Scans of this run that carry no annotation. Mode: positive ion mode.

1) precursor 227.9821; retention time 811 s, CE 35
210.084; 12 | 199.968; 5 | 187.037; 100 | 183.092; 5 | 182.096; 18 | 166.105; 5

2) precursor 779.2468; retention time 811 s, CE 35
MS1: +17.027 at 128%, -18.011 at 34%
732.667; 54 | 727.617; 100 | 705.163; 38 | 701.258; 39 | 700.062; 36 | 672.358; 34 | 575.057; 59 | 520.998; 72 | 503.766; 75 | 395.482; 68

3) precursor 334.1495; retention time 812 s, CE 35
324.742; 5 | 316.226; 18 | 280.959; 100 | 275.947; 28 | 137.095; 73

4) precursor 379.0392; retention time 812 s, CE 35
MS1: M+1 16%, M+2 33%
310.970; 100 | 310.017; 31

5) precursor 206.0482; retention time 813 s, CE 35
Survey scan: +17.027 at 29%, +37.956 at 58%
160.009; 100

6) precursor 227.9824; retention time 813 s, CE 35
211.071; 4 | 210.070; 25 | 200.141; 14 | 191.227; 4 | 187.009; 96 | 185.143; 4 | 184.155; 6 | 182.044; 100 | 154.002; 5 | 137.974; 4

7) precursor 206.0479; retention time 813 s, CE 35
160.062; 100

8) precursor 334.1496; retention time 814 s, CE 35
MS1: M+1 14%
316.043; 16 | 298.025; 5 | 288.174; 5 | 280.904; 100 | 276.025; 9 | 263.046; 5 | 137.159; 74

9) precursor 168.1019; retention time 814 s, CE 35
151.070; 100

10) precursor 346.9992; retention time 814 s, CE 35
329.073; 29 | 328.099; 7 | 305.754; 7 | 301.083; 9 | 300.103; 5 | 273.808; 4 | 258.870; 5 | 230.118; 5 | 215.075; 100 | 169.090; 15

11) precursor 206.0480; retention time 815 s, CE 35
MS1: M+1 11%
160.037; 100

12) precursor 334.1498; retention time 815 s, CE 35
316.103; 13 | 298.724; 5 | 281.050; 100 | 137.100; 65

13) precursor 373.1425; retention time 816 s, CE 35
206.096; 32 | 168.163; 100 | 151.097; 71 | 119.110; 5

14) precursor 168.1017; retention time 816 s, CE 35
151.087; 100

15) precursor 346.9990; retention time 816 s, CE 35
330.153; 5 | 329.065; 36 | 301.208; 6 | 287.981; 5 | 215.018; 100 | 169.057; 6

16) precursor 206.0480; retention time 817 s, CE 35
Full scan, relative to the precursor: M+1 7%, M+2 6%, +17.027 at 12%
160.045; 100

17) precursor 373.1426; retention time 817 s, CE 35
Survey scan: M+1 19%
206.010; 29 | 168.045; 100 | 151.125; 68

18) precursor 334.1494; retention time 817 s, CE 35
316.232; 17 | 287.908; 8 | 280.947; 100 | 245.053; 6 | 137.115; 72

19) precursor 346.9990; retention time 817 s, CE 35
329.190; 25 | 328.288; 9 | 301.159; 10 | 300.279; 6 | 274.928; 7 | 274.022; 7 | 259.095; 6 | 215.104; 100 | 184.153; 8 | 169.192; 16

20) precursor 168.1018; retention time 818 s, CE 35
151.052; 100

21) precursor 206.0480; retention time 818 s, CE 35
160.017; 100

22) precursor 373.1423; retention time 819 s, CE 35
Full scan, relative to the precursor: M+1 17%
206.082; 33 | 168.056; 100 | 151.169; 63

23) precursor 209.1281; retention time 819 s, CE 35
193.032; 77 | 191.057; 45 | 163.064; 100 | 162.073; 18 | 161.073; 8

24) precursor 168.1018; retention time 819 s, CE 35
151.090; 100

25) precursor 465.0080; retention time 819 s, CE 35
446.981; 100 | 429.038; 8 | 418.982; 16 | 377.014; 43 | 376.130; 6 | 374.984; 7 | 358.946; 4 | 259.997; 29 | 232.121; 4 | 214.050; 11

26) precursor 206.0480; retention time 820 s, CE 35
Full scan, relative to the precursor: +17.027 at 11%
160.109; 100

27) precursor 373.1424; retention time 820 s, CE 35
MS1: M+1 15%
206.142; 31 | 168.068; 100 | 151.089; 71

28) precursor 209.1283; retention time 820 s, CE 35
194.793; 7 | 192.973; 100 | 191.021; 55 | 181.090; 6 | 163.056; 94 | 161.995; 16 | 161.064; 13

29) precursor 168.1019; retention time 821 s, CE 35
151.028; 100

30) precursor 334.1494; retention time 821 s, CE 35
316.062; 21 | 288.096; 10 | 281.057; 100 | 280.219; 5 | 229.008; 5 | 201.166; 6 | 137.168; 81

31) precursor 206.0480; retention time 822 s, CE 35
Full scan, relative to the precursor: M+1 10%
160.062; 100

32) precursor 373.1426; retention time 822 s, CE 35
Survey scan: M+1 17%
357.110; 18 | 355.158; 9 | 254.163; 4 | 206.135; 39 | 168.032; 100 | 160.128; 5 | 151.149; 87 | 119.123; 4

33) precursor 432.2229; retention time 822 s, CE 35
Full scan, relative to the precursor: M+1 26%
168.127; 100 | 151.102; 79

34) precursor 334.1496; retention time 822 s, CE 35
315.984; 18 | 298.774; 6 | 281.015; 100 | 263.128; 7 | 244.899; 5 | 137.077; 80

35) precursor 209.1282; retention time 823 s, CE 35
195.091; 5 | 193.012; 100 | 192.127; 7 | 190.981; 80 | 188.223; 4 | 181.033; 5 | 163.102; 98 | 161.126; 9

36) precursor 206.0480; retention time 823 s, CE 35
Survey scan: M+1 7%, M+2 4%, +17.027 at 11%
160.064; 100

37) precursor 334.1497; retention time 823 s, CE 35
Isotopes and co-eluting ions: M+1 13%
316.021; 20 | 281.110; 100 | 263.070; 4 | 244.912; 5 | 137.183; 83

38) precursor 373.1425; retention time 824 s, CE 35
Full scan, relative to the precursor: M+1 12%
357.036; 23 | 354.956; 10 | 253.944; 4 | 206.155; 28 | 168.126; 100 | 151.101; 63

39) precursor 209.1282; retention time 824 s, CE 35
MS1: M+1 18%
193.018; 71 | 191.005; 62 | 181.154; 6 | 163.106; 100 | 162.168; 18 | 161.112; 8

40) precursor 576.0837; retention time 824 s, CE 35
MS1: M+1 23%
557.921; 100 | 540.072; 13 | 488.057; 26 | 486.830; 28 | 421.980; 36 | 413.988; 10 | 333.001; 8 | 259.999; 47 | 232.041; 6 | 214.068; 21

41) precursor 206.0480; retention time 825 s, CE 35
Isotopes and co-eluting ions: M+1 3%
160.056; 100

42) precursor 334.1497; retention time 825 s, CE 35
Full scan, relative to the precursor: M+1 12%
316.108; 23 | 281.069; 100 | 262.943; 6 | 244.981; 8 | 137.137; 100 | 118.998; 5

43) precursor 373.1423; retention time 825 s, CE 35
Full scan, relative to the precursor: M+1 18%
357.068; 6 | 355.207; 8 | 206.030; 33 | 168.137; 100 | 151.087; 72

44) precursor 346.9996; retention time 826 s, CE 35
337.418; 12 | 330.038; 10 | 329.070; 62 | 328.166; 19 | 302.005; 12 | 301.061; 22 | 215.060; 100 | 185.170; 55 | 184.158; 19 | 169.125; 16

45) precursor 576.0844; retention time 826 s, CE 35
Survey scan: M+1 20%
558.018; 100 | 557.289; 18 | 540.102; 16 | 487.978; 28 | 486.954; 32 | 422.116; 39 | 414.082; 9 | 333.017; 11 | 259.932; 62 | 213.978; 27

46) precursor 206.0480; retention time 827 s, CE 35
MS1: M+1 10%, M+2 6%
160.038; 100

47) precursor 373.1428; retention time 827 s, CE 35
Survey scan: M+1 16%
206.042; 33 | 168.075; 100 | 151.054; 67

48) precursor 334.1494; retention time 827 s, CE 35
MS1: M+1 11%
325.072; 14 | 317.370; 8 | 316.035; 46 | 298.327; 9 | 293.050; 8 | 287.883; 23 | 281.007; 100 | 262.803; 9 | 232.044; 7 | 137.121; 61

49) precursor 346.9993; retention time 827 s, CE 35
337.871; 19 | 329.100; 60 | 328.249; 25 | 303.056; 18 | 301.105; 22 | 290.347; 19 | 259.064; 21 | 229.833; 16 | 215.172; 52 | 185.064; 100

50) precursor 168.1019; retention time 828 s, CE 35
151.072; 100

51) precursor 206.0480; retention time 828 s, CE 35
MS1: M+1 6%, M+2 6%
160.077; 100

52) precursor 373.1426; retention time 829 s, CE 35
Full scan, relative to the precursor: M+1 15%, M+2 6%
206.098; 33 | 168.081; 100 | 151.082; 67

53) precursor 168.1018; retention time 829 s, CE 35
151.087; 100

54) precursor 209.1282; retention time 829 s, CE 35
193.000; 100 | 190.993; 55 | 163.070; 86 | 162.157; 16 | 161.059; 6

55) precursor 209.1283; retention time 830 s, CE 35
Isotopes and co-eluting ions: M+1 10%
192.970; 100 | 191.018; 52 | 163.068; 63 | 162.128; 10 | 161.111; 6 | 153.075; 6

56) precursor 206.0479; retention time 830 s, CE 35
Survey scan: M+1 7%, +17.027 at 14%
160.067; 100

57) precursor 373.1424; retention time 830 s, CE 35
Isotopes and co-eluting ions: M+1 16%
206.057; 36 | 168.067; 100 | 151.078; 67

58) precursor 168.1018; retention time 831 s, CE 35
151.058; 100

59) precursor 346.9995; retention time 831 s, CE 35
337.397; 16 | 328.871; 48 | 327.939; 13 | 305.905; 29 | 304.907; 11 | 301.035; 21 | 282.798; 100 | 215.037; 26 | 168.162; 71 | 151.067; 41

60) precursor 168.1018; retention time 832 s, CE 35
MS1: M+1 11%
151.100; 100

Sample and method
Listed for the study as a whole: Allium tuberosum, Allium fistulosum x Allium tuberosum, Allium fistulosum, blank sample
MS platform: LTQ-FT (Thermo Fisher Scientific)
Sample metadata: tissue: leaf; cultivar: Nakamidori; organism: Allium fistulosum x Allium tuberosum
Title: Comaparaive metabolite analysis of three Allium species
